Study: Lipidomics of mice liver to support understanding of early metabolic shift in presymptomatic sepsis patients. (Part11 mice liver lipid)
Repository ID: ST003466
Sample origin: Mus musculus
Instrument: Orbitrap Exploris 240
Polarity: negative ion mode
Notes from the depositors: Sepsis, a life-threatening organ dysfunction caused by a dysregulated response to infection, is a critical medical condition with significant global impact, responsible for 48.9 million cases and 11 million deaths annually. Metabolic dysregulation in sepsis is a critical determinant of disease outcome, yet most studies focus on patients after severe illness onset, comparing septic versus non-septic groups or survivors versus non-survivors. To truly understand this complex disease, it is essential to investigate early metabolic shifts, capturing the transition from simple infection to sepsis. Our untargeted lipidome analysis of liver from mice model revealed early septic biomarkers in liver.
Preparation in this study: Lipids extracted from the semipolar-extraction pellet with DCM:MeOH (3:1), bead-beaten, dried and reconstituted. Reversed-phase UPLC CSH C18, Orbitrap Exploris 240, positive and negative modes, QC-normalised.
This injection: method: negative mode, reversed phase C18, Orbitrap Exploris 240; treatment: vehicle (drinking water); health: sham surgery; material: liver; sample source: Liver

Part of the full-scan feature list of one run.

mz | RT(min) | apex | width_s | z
207.976 | 13.69 | 9.7e4 | 47 | -
754.576 | 13.69 | 9.6e4 | 4 | 1
751.515 | 13.70 | 3.0e5 | 5 | 1
1277.099 | 13.70 | 1.3e5 | 6 | 1
799.497 | 13.70 | 9.2e4 | 4 | -
294.885 | 13.70 | 7.2e4 | 54 | -
755.489 | 13.71 | 3.0e5 | 4 | 1
756.354 | 13.71 | 1.7e5 | 4 | 1
754.357 | 13.71 | 1.5e5 | 4 | 1
682.531 | 13.71 | 1.2e5 | 5 | -
764.385 | 13.71 | 1.0e5 | 4 | -
673.502 | 13.71 | 9.0e4 | 3 | 1
700.518 | 13.71 | 7.1e4 | 5 | -
750.519 | 13.71 | 7.0e4 | 4 | -
219.845 | 13.72 | 1.2e5 | 16 | -
805.509 | 13.72 | 8.5e4 | 3 | 1
801.532 | 13.72 | 7.5e4 | 3 | -
1065.222 | 13.73 | 1.9e5 | 3 | 1
733.543 | 13.73 | 1.8e5 | 4 | -
261.892 | 13.74 | 7.4e4 | 14 | -
778.534 | 13.76 | 7.1e4 | 3 | -
321.904 | 13.76 | 6.9e4 | 16 | -
861.183 | 13.76 | 6.8e4 | 4 | 1
639.128 | 13.77 | 4.3e5 | 4 | 1
709.543 | 13.77 | 3.8e5 | 4 | 1
968.224 | 13.77 | 3.8e5 | 4 | 1
781.505 | 13.77 | 2.3e5 | 5 | 1
964.211 | 13.77 | 2.0e5 | 4 | 1
1232.202 | 13.77 | 1.6e5 | 5 | -
967.205 | 13.77 | 1.1e5 | 4 | -
977.231 | 13.77 | 9.1e4 | 4 | 1
708.546 | 13.77 | 8.5e4 | 3 | -
1156.189 | 13.77 | 8.5e4 | 6 | -
780.372 | 13.77 | 8.3e4 | 6 | 1
1180.206 | 13.77 | 8.2e4 | 3 | -
521.082 | 13.77 | 6.9e4 | 4 | -
1217.134 | 13.78 | 3.3e5 | 4 | 1
1152.189 | 13.78 | 1.3e5 | 5 | -
782.370 | 13.78 | 1.1e5 | 5 | 1
790.400 | 13.78 | 7.7e4 | 3 | 1
442.894 | 13.78 | 7.3e4 | 14 | -
756.591 | 13.79 | 1.2e5 | 4 | 1
950.164 | 13.79 | 9.8e4 | 7 | 1
949.164 | 13.79 | 8.9e4 | 6 | -
492.898 | 13.79 | 7.3e4 | 16 | -
608.331 | 13.80 | 1.1e5 | 16 | -
207.837 | 13.80 | 6.8e4 | 9 | -
677.567 | 13.81 | 3.4e5 | 3 | 1
772.586 | 13.81 | 3.1e5 | 5 | 1
778.569 | 13.81 | 1.5e5 | 3 | 1
221.842 | 13.81 | 9.9e4 | 15 | -
752.549 | 13.81 | 9.5e4 | 4 | 1
734.548 | 13.81 | 8.4e4 | 9 | -
743.447 | 13.81 | 7.5e4 | 3 | -
706.560 | 13.82 | 4.4e5 | 4 | 1
651.550 | 13.82 | 2.7e5 | 4 | 1
708.536 | 13.82 | 8.5e4 | 4 | -
840.572 | 13.82 | 7.8e4 | 5 | -
566.835 | 13.82 | 7.7e4 | 73 | -
886.658 | 13.83 | 7.3e4 | 4 | 1
205.840 | 13.83 | 7.2e4 | 13 | -
922.659 | 13.84 | 4.5e5 | 3 | 1
1237.144 | 13.84 | 3.1e5 | 4 | 1
1056.245 | 13.84 | 3.0e5 | 4 | 1
1055.245 | 13.84 | 2.7e5 | 4 | -
1169.237 | 13.84 | 2.4e5 | 4 | 1
1235.145 | 13.84 | 2.2e5 | 4 | 1
875.144 | 13.84 | 2.2e5 | 4 | 1
1091.221 | 13.84 | 1.9e5 | 4 | 1
871.660 | 13.84 | 1.9e5 | 3 | 1
1380.111 | 13.84 | 1.4e5 | 4 | 1
990.647 | 13.84 | 1.2e5 | 4 | 1
1147.094 | 13.84 | 1.1e5 | 4 | 1
1379.109 | 13.84 | 8.7e4 | 5 | -
1114.228 | 13.84 | 7.4e4 | 4 | -
527.447 | 13.85 | 2.6e5 | 4 | 1
777.530 | 13.85 | 1.3e5 | 3 | -
964.631 | 13.85 | 1.3e5 | 3 | 1
735.558 | 13.85 | 8.7e4 | 5 | 1
841.633 | 13.85 | 8.5e4 | 3 | 1
1145.095 | 13.85 | 8.0e4 | 4 | 1
1265.141 | 13.85 | 7.6e4 | 12 | 1
502.138 | 13.87 | 7.4e4 | 14 | -
1248.222 | 13.87 | 7.3e4 | 4 | -
1263.141 | 13.87 | 7.2e4 | 8 | -
804.581 | 13.89 | 2.8e5 | 3 | 1
760.565 | 13.89 | 1.4e5 | 3 | -
732.576 | 13.90 | 4.5e5 | 3 | 1
677.566 | 13.90 | 2.8e5 | 3 | -
778.566 | 13.90 | 9.1e4 | 4 | -
769.463 | 13.90 | 6.9e4 | 3 | -
656.557 | 13.91 | 3.7e5 | 4 | 1
871.691 | 13.91 | 1.3e5 | 5 | -
498.848 | 13.91 | 7.8e4 | 20 | -
592.838 | 13.91 | 6.8e4 | 19 | -
1170.239 | 13.92 | 3.2e5 | 5 | 1
576.863 | 13.92 | 1.8e5 | 72 | -
203.074 | 13.92 | 1.6e5 | 5 | -
201.071 | 13.92 | 1.6e5 | 5 | -
1114.228 | 13.92 | 1.1e5 | 4 | -
628.873 | 13.92 | 1.1e5 | 5 | -
780.825 | 13.92 | 7.7e4 | 13 | -
1372.178 | 13.92 | 7.6e4 | 7 | -
728.813 | 13.92 | 7.3e4 | 4 | -
430.860 | 13.92 | 7.0e4 | 30 | -
224.027 | 13.93 | 3.9e5 | 3 | -
203.087 | 13.93 | 3.7e5 | 4 | -
1274.308 | 13.93 | 3.7e5 | 3 | 1
1262.287 | 13.93 | 3.7e5 | 4 | 1
1091.223 | 13.93 | 3.3e5 | 4 | 1
1273.309 | 13.93 | 2.9e5 | 4 | -
225.025 | 13.93 | 2.9e5 | 3 | -
1348.226 | 13.93 | 2.8e5 | 3 | -
1169.238 | 13.93 | 2.7e5 | 5 | -
387.097 | 13.93 | 2.7e5 | 4 | -
1260.286 | 13.93 | 2.2e5 | 4 | 1
240.059 | 13.93 | 2.1e5 | 5 | -
875.145 | 13.93 | 2.1e5 | 4 | -
876.145 | 13.93 | 2.0e5 | 3 | 1
241.057 | 13.93 | 2.0e5 | 3 | -
1098.204 | 13.93 | 2.0e5 | 4 | 1
1151.189 | 13.93 | 1.8e5 | 5 | 1
1097.206 | 13.93 | 1.6e5 | 5 | -
1375.184 | 13.93 | 1.6e5 | 3 | 1
951.234 | 13.93 | 1.4e5 | 3 | -
1291.275 | 13.93 | 1.3e5 | 3 | 1
1386.262 | 13.93 | 1.3e5 | 3 | 1
1049.637 | 13.93 | 1.3e5 | 4 | -
1411.300 | 13.93 | 1.2e5 | 4 | -
598.854 | 13.93 | 1.2e5 | 7 | -
227.494 | 13.93 | 1.1e5 | 3 | -
975.633 | 13.93 | 8.4e4 | 4 | -
1386.170 | 13.93 | 8.3e4 | 5 | 1
1368.154 | 13.93 | 7.5e4 | 6 | 1
462.879 | 13.93 | 7.1e4 | 58 | -
562.822 | 13.93 | 6.8e4 | 8 | -
567.088 | 13.94 | 4.4e5 | 3 | 1
1326.170 | 13.94 | 4.4e5 | 3 | 1
1336.196 | 13.94 | 4.1e5 | 5 | 1
981.650 | 13.94 | 2.5e5 | 5 | 1
1229.202 | 13.94 | 2.1e5 | 5 | -
1346.224 | 13.94 | 1.8e5 | 3 | 1
300.902 | 13.94 | 1.7e5 | 92 | -
1350.182 | 13.94 | 1.7e5 | 3 | 1
1367.257 | 13.94 | 1.7e5 | 4 | 1
903.633 | 13.94 | 1.6e5 | 3 | -
723.592 | 13.94 | 1.4e5 | 3 | -
835.646 | 13.94 | 1.4e5 | 5 | 1
1359.299 | 13.94 | 1.2e5 | 3 | 1
1374.184 | 13.94 | 9.6e4 | 5 | -
530.867 | 13.94 | 9.0e4 | 16 | -
1385.259 | 13.94 | 8.4e4 | 3 | -
1043.619 | 13.94 | 8.4e4 | 5 | -
1363.187 | 13.94 | 8.2e4 | 5 | -
570.846 | 13.94 | 7.9e4 | 28 | -
370.886 | 13.94 | 7.8e4 | 86 | -
660.825 | 13.94 | 6.9e4 | 7 | -
1279.100 | 13.95 | 1.7e5 | 7 | 1
1180.189 | 13.95 | 7.9e4 | 9 | -
385.879 | 13.95 | 7.4e4 | 6 | -
1203.178 | 13.96 | 1.3e5 | 5 | 1
1187.177 | 13.96 | 6.9e4 | 5 | -
1194.161 | 13.97 | 1.6e5 | 3 | 1
1277.101 | 13.97 | 1.1e5 | 10 | -
1193.162 | 13.97 | 9.4e4 | 3 | -
1179.180 | 14.02 | 8.2e4 | 11 | -
1085.129 | 14.03 | 3.8e5 | 4 | 1
461.116 | 14.03 | 2.3e5 | 4 | 1
1157.168 | 14.03 | 2.2e5 | 8 | 1
969.192 | 14.03 | 1.9e5 | 5 | -
1125.209 | 14.03 | 1.4e5 | 4 | 1
1119.238 | 14.03 | 1.4e5 | 3 | 1
507.122 | 14.03 | 1.1e5 | 4 | 1
1169.237 | 14.04 | 3.6e5 | 4 | 1
1093.221 | 14.04 | 3.2e5 | 5 | -
1091.222 | 14.04 | 2.7e5 | 5 | 1
637.589 | 14.04 | 1.3e5 | 5 | 1
1114.228 | 14.04 | 1.1e5 | 5 | -
744.140 | 14.05 | 4.0e5 | 5 | 1
789.144 | 14.05 | 8.9e4 | 4 | 1
720.371 | 14.08 | 1.9e5 | 4 | 1
700.602 | 14.08 | 8.6e4 | 5 | 1
710.630 | 14.10 | 1.6e5 | 5 | 1
756.591 | 14.10 | 1.4e5 | 5 | 1
691.581 | 14.11 | 3.1e5 | 4 | 1
746.591 | 14.11 | 2.9e5 | 4 | 1
792.581 | 14.11 | 9.9e4 | 4 | 1
1118.211 | 14.12 | 3.1e5 | 6 | 1
1153.188 | 14.12 | 1.6e5 | 5 | 1
1230.206 | 14.12 | 1.1e5 | 5 | 1
642.560 | 14.13 | 3.7e5 | 5 | 1
720.576 | 14.13 | 2.1e5 | 4 | 1
665.566 | 14.13 | 1.9e5 | 4 | 1
1139.242 | 14.13 | 1.6e5 | 4 | 1
1151.191 | 14.13 | 1.1e5 | 5 | 1
766.567 | 14.13 | 8.3e4 | 3 | 1
842.672 | 14.14 | 3.4e5 | 4 | 1
832.644 | 14.14 | 1.5e5 | 3 | 1
910.660 | 14.14 | 1.0e5 | 4 | 1
1085.129 | 14.15 | 2.6e5 | 4 | 1
